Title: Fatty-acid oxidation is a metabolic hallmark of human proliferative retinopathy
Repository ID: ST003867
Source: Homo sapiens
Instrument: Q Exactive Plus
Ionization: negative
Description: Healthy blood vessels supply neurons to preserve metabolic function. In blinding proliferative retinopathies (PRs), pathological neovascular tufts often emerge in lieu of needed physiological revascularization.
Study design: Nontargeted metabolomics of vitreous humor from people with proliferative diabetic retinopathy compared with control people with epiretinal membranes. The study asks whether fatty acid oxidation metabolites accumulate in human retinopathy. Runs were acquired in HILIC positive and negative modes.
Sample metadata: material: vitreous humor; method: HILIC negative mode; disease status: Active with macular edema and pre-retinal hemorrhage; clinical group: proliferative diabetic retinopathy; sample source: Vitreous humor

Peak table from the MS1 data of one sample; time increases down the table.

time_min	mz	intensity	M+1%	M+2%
13.15	76.970	1.4e6	-	-
13.17	89.024	1.0e6	-	-
13.18	120.022	4.8e5	-	-
13.18	89.024	1.1e6	-	-
13.18	391.909	1.9e5	28	-
13.19	172.951	4.1e5	-	-
13.19	212.065	1.6e5	-	-
13.21	142.017	2.6e5	7	-
13.21	76.970	1.3e6	-	-
13.21	120.022	5.1e5	-	-
13.25	212.067	1.3e5	-	-
13.26	116.929	3.6e5	-	-
13.27	76.970	1.5e6	-	-
13.27	120.022	4.1e5	-	-
13.27	172.950	3.5e5	-	-
13.27	89.024	1.1e6	-	-
13.29	89.024	1.1e6	-	-
13.32	172.951	3.3e5	-	-
13.35	89.024	1.0e6	-	-
13.37	76.970	1.2e6	-	-
13.37	76.970	1.2e6	-	-
13.39	172.950	3.5e5	-	-
13.39	120.022	3.2e5	-	-
13.40	89.024	1.1e6	-	-
13.40	117.019	1.6e5	-	-
13.43	89.024	1.0e6	-	-
13.46	142.017	2.3e5	-	-
13.47	120.022	2.9e5	-	-
13.49	76.970	1.3e6	-	-
13.51	172.951	3.4e5	-	-
13.51	120.022	2.8e5	-	-
13.53	89.024	1.1e6	-	-
13.53	172.951	3.1e5	-	-
13.57	89.024	1.1e6	-	-
13.57	76.970	1.3e6	-	-
13.58	89.024	1.0e6	-	-
13.59	136.991	3.6e5	-	-
13.61	120.022	2.8e5	-	-
13.61	172.951	3.7e5	-	-
13.63	172.952	3.5e5	-	-
13.64	89.024	1.2e6	-	-
13.66	89.024	1.2e6	-	-
13.69	89.024	1.2e6	-	-
13.69	172.950	3.7e5	-	-
13.69	116.929	3.1e5	-	-
13.70	172.950	3.9e5	-	-
13.71	76.970	1.2e6	-	-
13.72	76.970	1.1e6	-	-
13.74	76.970	1.1e6	-	-
13.77	136.991	4.5e5	-	-
13.77	172.951	3.9e5	-	-
13.77	172.952	3.6e5	-	-
13.78	155.947	7.5e5	-	-
13.78	120.022	2.7e5	-	-
13.78	116.929	3.3e5	-	-
13.78	364.562	1.7e5	-	-
13.80	115.004	1.6e5	-	-
13.80	313.931	6.3e5	-	-
13.81	116.929	4.0e5	-	-
13.83	76.970	1.3e6	-	-
13.83	172.951	3.2e5	-	-
13.85	76.970	1.5e6	-	-
13.85	95.980	4.7e5	-	-
13.85	243.368	2.2e5	-	-
13.86	365.054	6.0e5	-	-
13.86	237.030	2.0e5	-	-
13.86	213.707	2.0e5	-	-
13.87	89.024	1.3e6	-	-
13.88	365.556	2.6e5	-	-
13.89	172.968	1.9e5	-	-
13.89	172.950	4.2e5	-	-
13.89	212.065	1.9e5	-	-
13.89	156.999	1.7e5	-	-
13.89	199.044	1.7e5	-	-
13.91	155.947	8.4e5	-	-
13.91	89.024	1.4e6	-	-
13.91	243.034	5.2e5	-	-
13.91	95.980	4.8e5	-	-
13.92	76.970	1.7e6	-	-
13.92	156.001	2.5e5	-	-
13.92	172.950	3.9e5	-	-
13.92	212.065	2.0e5	-	-
13.92	273.387	1.5e5	-	-
13.94	89.024	1.7e6	-	-
13.94	258.390	1.5e5	-	-
13.94	96.977	3.0e5	-	-
13.95	411.087	1.2e5	-	-
13.96	116.072	1.5e5	-	-
13.97	273.053	2.3e5	-	-
13.97	410.585	3.8e5	14	-
13.98	228.370	3.1e5	39	-
13.99	89.024	1.5e6	-	-
13.99	410.083	7.1e5	-	-
13.99	95.980	4.4e5	-	-
13.99	172.951	3.8e5	-	-
14.00	172.970	1.2e5	-	-
14.01	89.024	1.6e6	-	-
14.01	184.381	1.2e5	39	-
14.03	172.964	3.8e5	-	-
14.03	108.996	3.7e5	-	-
14.03	175.050	1.2e5	-	-
14.04	172.951	4.6e5	-	-
14.04	173.962	1.3e5	-	-
14.06	172.951	4.5e5	-	-
14.07	116.929	2.6e5	-	-
14.08	175.036	1.2e5	-	-
14.10	175.050	1.2e5	-	-
14.10	451.307	1.3e5	-	-
14.11	108.996	5.3e5	-	-
14.12	172.951	3.3e5	-	-
14.12	76.970	1.6e6	-	-
14.12	434.300	1.7e5	-	-
14.12	73.029	1.2e5	-	-
14.13	554.372	1.7e5	-	-
14.13	108.996	6.0e5	-	-
14.14	172.951	3.8e5	-	-
14.15	407.281	7.7e5	-	-
14.15	494.302	2.9e5	-	-
14.16	173.962	1.3e5	-	-
14.17	212.065	2.5e5	-	-
14.17	408.284	1.5e5	-	-
14.17	537.343	2.5e5	-	-
14.17	117.001	1.3e5	-	-
14.18	177.040	6.7e5	-	-
14.18	512.331	3.7e5	-	-
14.19	119.017	3.8e5	-	-
14.19	76.970	1.4e6	-	-
14.19	136.991	4.4e5	-	-
14.19	235.954	4.1e5	-	-
14.19	172.951	3.9e5	-	-
14.19	315.254	3.6e5	-	-
14.19	310.036	2.5e5	-	-
14.19	175.035	1.4e5	-	-
14.19	115.040	1.3e5	-	-
14.20	364.239	1.7e5	-	-
14.20	486.315	1.2e5	-	-
14.21	175.051	1.3e5	-	-
14.21	132.996	1.6e5	-	-
14.22	77.970	1.2e5	-	-
14.23	467.302	1.4e5	35	-
14.24	307.098	6.0e5	24	-
14.24	108.996	7.7e5	-	-
14.24	175.051	1.3e5	-	-
14.25	194.979	1.2e5	-	-
14.26	76.970	1.5e6	-	-
14.26	212.066	2.6e5	-	-
14.26	390.255	1.7e5	-	-
14.26	485.313	5.2e5	-	-
14.26	95.980	4.8e5	-	-
14.26	635.360	1.2e5	-	-
14.27	192.070	1.7e5	-	-
14.27	365.223	1.7e5	-	-
14.28	511.328	1.4e6	-	-
14.28	433.297	6.6e5	-	-
14.28	215.074	2.2e5	-	-
14.28	691.387	1.4e5	-	-
14.28	108.996	8.1e5	-	-
14.28	119.017	3.9e5	-	-
14.28	105.019	2.1e5	-	-
14.28	493.318	1.8e5	-	-
14.29	89.024	1.7e6	-	-
14.29	76.970	1.6e6	-	-
14.29	425.292	2.8e5	-	-
14.29	173.009	1.5e5	-	-
14.31	233.155	1.8e5	-	-
14.31	254.020	1.4e5	-	-
14.31	214.079	1.3e5	-	-
14.31	205.160	1.4e5	-	-
14.33	142.020	1.2e5	-	-
14.34	108.996	8.6e5	-	-
14.34	95.980	4.0e5	-	-
14.34	214.082	1.6e5	-	-
14.34	255.017	1.2e5	-	-
14.34	172.952	4.0e5	-	-
14.34	212.086	3.0e5	-	-
14.34	449.292	1.7e5	-	-
14.35	468.286	3.4e5	25	-
14.35	96.976	2.9e5	-	-
14.35	599.381	1.4e5	-	-
14.35	173.962	1.6e5	-	-
14.35	220.065	1.4e5	-	-
14.36	108.996	9.0e5	-	-
14.36	514.302	2.8e5	-	-
14.36	281.249	2.1e5	21	-
14.37	76.970	1.5e6	-	-
14.37	172.950	3.5e5	-	-
14.37	212.083	2.6e5	-	-
14.38	76.970	1.5e6	-	-
14.39	177.040	7.5e5	-	-
14.39	497.276	1.5e5	-	-
14.40	119.017	4.1e5	-	-
14.40	540.318	1.3e5	-	-
14.41	95.980	3.7e5	-	-
14.41	76.970	1.4e6	-	-
14.42	172.952	3.7e5	-	-
14.42	212.067	2.7e5	-	-
14.42	175.037	1.5e5	-	-
14.42	250.145	1.3e5	-	-
14.42	172.950	3.3e5	-	-
14.42	212.065	2.7e5	-	-
14.42	173.962	1.3e5	-	-
14.43	175.050	1.5e5	-	-
14.45	76.970	1.3e6	-	-
14.47	86.000	3.9e5	-	-
14.49	199.170	1.5e5	-	-
14.50	265.148	5.0e5	16	-
14.50	274.060	5.0e5	-	-
14.51	172.950	3.0e5	-	-
14.51	337.206	1.4e5	-	-
14.52	277.184	1.3e5	-	-
14.53	108.996	8.3e5	-	-
14.53	175.035	1.4e5	-	-
14.54	311.169	3.2e5	16	-
14.54	175.051	1.5e5	-	-
14.55	108.996	7.5e5	-	-
14.55	132.996	1.4e5	-	-
14.55	492.286	1.4e5	36	-
14.56	325.185	2.7e5	-	-
14.57	291.200	1.2e5	-	-
14.58	108.996	6.3e5	-	-
14.59	86.000	4.8e5	-	-
14.59	293.179	4.3e5	15	-
14.59	339.200	3.0e5	-	-
14.59	228.205	1.2e5	-	-
14.61	227.202	7.4e5	-	-
14.61	319.232	2.2e5	-	-
14.61	253.217	1.3e5	26	-
14.62	305.216	3.8e5	19	-
14.62	172.951	3.0e5	-	-
14.62	86.000	5.2e5	-	-
14.62	241.217	1.5e5	-	-
14.63	307.195	1.5e5	13	-
14.63	108.996	6.4e5	-	-
14.63	119.017	3.3e5	-	-
14.63	175.035	1.5e5	-	-
14.66	86.000	5.4e5	-	-
14.67	250.145	3.0e5	-	-
14.68	173.962	1.3e5	-	-
14.68	138.020	1.2e5	-	-
14.69	130.087	1.3e5	-	-
14.69	175.036	1.5e5	-	-
14.70	86.000	5.8e5	-	-
14.70	313.042	2.0e5	-	-
14.70	281.249	3.3e5	-	-
14.70	121.030	2.0e5	-	-
14.72	211.065	4.3e5	-	-
14.73	172.952	2.8e5	-	-
14.74	103.040	1.3e5	-	-
14.74	175.036	1.3e5	-	-
14.75	129.056	1.2e5	-	-
14.77	115.040	1.8e5	-	-
14.78	116.072	1.8e5	-	-
14.78	76.970	5.7e5	-	-
14.80	156.013	1.0e6	-	-
14.80	175.051	1.4e5	-	-
14.82	283.264	1.5e6	20	-
14.83	76.970	6.9e5	-	-
14.84	172.950	2.5e5	-	-
14.84	175.035	1.3e5	-	-
14.87	249.977	2.2e5	-	-
14.89	108.996	6.9e5	-	-
14.89	175.051	1.6e5	-	-
14.90	76.970	8.7e5	-	-
14.90	108.996	8.3e5	-	-
14.91	86.000	7.3e5	-	-
14.91	352.038	4.5e5	12	-
14.91	172.951	2.7e5	-	-
14.91	175.035	1.6e5	-	-
14.92	108.996	1.1e6	-	-
14.92	119.017	3.7e5	-	-
14.94	172.951	2.6e5	-	-
14.96	286.105	1.6e5	-	-
14.97	86.000	6.7e5	-	-
14.98	108.996	1.5e6	-	-
14.98	366.053	2.0e5	-	-
14.99	172.951	2.6e5	-	-
15.00	175.051	1.6e5	-	-
15.03	172.951	2.5e5	-	-
15.03	175.035	1.6e5	-	-
15.03	86.000	6.6e5	-	-
15.06	177.040	8.3e5	-	-
15.07	119.017	4.0e5	-	-
15.09	177.040	8.1e5	-	-
15.12	119.017	4.5e5	-	-
15.12	175.036	1.6e5	-	-
15.12	175.051	1.9e5	-	-
15.12	77.970	1.2e5	-	-
15.13	86.000	6.9e5	-	-
15.14	99.006	1.3e5	-	-
15.15	89.024	1.4e6	-	-
15.15	86.000	7.0e5	-	-
15.15	105.989	3.4e5	-	-
15.16	119.017	5.0e5	-	-
15.16	175.037	1.4e5	-	-
15.18	172.951	2.4e5	-	-
15.18	175.036	1.6e5	-	-
15.18	209.073	1.3e5	-	-
15.19	212.089	2.0e5	-	-
15.19	119.017	5.5e5	-	-
15.19	172.952	2.1e5	-	-
15.20	95.980	4.3e5	-	-
15.21	89.024	1.5e6	-	-
15.21	90.986	8.0e5	-	-
15.22	172.966	2.2e5	-	-
15.23	119.017	5.5e5	-	-
15.24	86.000	7.2e5	-	-
15.24	175.035	2.0e5	-	-
15.25	172.950	2.2e5	-	-
15.25	175.051	1.8e5	-	-
15.26	123.012	7.0e5	-	-
15.26	78.967	1.4e5	-	-
15.26	99.006	1.3e5	-	-
15.27	89.024	1.3e6	-	-
15.28	78.967	1.3e5	-	-
15.28	141.001	1.2e5	-	-
15.29	86.000	6.9e5	-	-
15.29	90.986	1.2e6	-	-
15.31	119.017	5.9e5	-	-
15.31	78.967	1.3e5	-	-
15.31	172.952	1.9e5	-	-
15.31	209.074	1.4e5	-	-
15.32	78.967	1.4e5	-	-
15.34	175.051	2.2e5	-	-
15.34	175.053	1.4e5	-	-
15.35	110.993	2.9e5	-	-
15.36	90.986	1.3e6	-	-
15.37	96.977	3.0e5	-	-
15.37	78.967	1.6e5	-	-
15.37	89.024	1.3e6	-	-
15.38	212.058	1.6e5	-	-
15.38	110.993	3.5e5	-	-
15.39	90.986	1.5e6	-	-
15.41	75.009	1.6e5	-	-
15.42	78.967	1.7e5	-	-
15.43	141.017	1.6e6	-	-
15.43	177.040	9.4e5	-	-
15.43	109.996	5.2e5	-	-
15.44	89.024	1.3e6	-	-
15.44	175.051	2.0e5	-	-
15.44	141.017	1.6e6	-	-
15.44	119.017	6.5e5	-	-
15.44	172.952	2.2e5	-	-
15.44	212.061	3.0e5	-	-
15.44	75.009	1.7e5	-	-
15.46	78.967	1.6e5	-	-
15.47	175.051	2.0e5	-	-
15.48	110.993	3.5e5	-	-
15.49	78.967	1.8e5	-	-
15.50	119.017	7.3e5	-	-
15.50	109.996	5.8e5	-	-
15.50	172.950	1.5e5	-	-
15.51	141.017	1.6e6	-	-
15.52	105.989	2.2e5	-	-
15.53	212.055	1.2e5	-	-
15.54	109.996	6.4e5	-	-
15.54	110.993	4.6e5	-	-
15.55	177.040	1.0e6	-	-
15.55	78.967	1.9e5	-	-
15.56	89.024	1.4e6	-	-
15.57	110.000	1.8e5	-	-
15.58	119.017	8.1e5	-	-
15.58	110.993	4.3e5	-	-
15.60	89.024	1.4e6	-	-
15.60	110.993	4.3e5	-	-
15.60	212.061	3.2e5	-	-
15.61	109.996	8.5e5	-	-
15.61	78.967	1.5e5	-	-
15.61	172.950	1.5e5	-	-
15.62	212.058	1.8e5	-	-
15.62	108.999	1.2e5	-	-
15.63	125.009	1.6e5	-	-
15.64	212.065	9.0e5	-	-
15.64	175.051	2.1e5	-	-
15.64	212.092	2.0e5	-	-
15.64	175.036	1.6e5	-	-
15.65	109.996	7.4e5	-	-
15.67	89.024	1.4e6	-	-
15.67	209.073	1.9e5	-	-
15.68	212.055	1.2e5	-	-
15.69	110.993	5.2e5	-	-
15.70	141.017	1.7e6	-	-
15.70	119.017	7.9e5	-	-
15.70	155.947	6.6e5	-	-
15.70	124.012	2.3e5	-	-
15.70	172.951	1.5e5	-	-
15.70	89.024	1.4e6	-	-
15.70	186.965	1.3e5	-	-
15.72	78.967	1.9e5	-	-
15.72	177.040	1.0e6	-	-
15.72	119.017	8.2e5	-	-
15.73	89.024	1.3e6	-	-
15.74	109.996	7.8e5	-	-
15.74	96.977	3.0e5	-	-
15.76	78.967	1.9e5	-	-
15.76	89.024	1.3e6	-	-
15.77	175.035	2.2e5	-	-
15.77	141.001	1.6e5	-	-
15.77	172.950	1.4e5	-	-
15.77	186.965	1.2e5	-	-
15.78	212.095	1.3e5	-	-
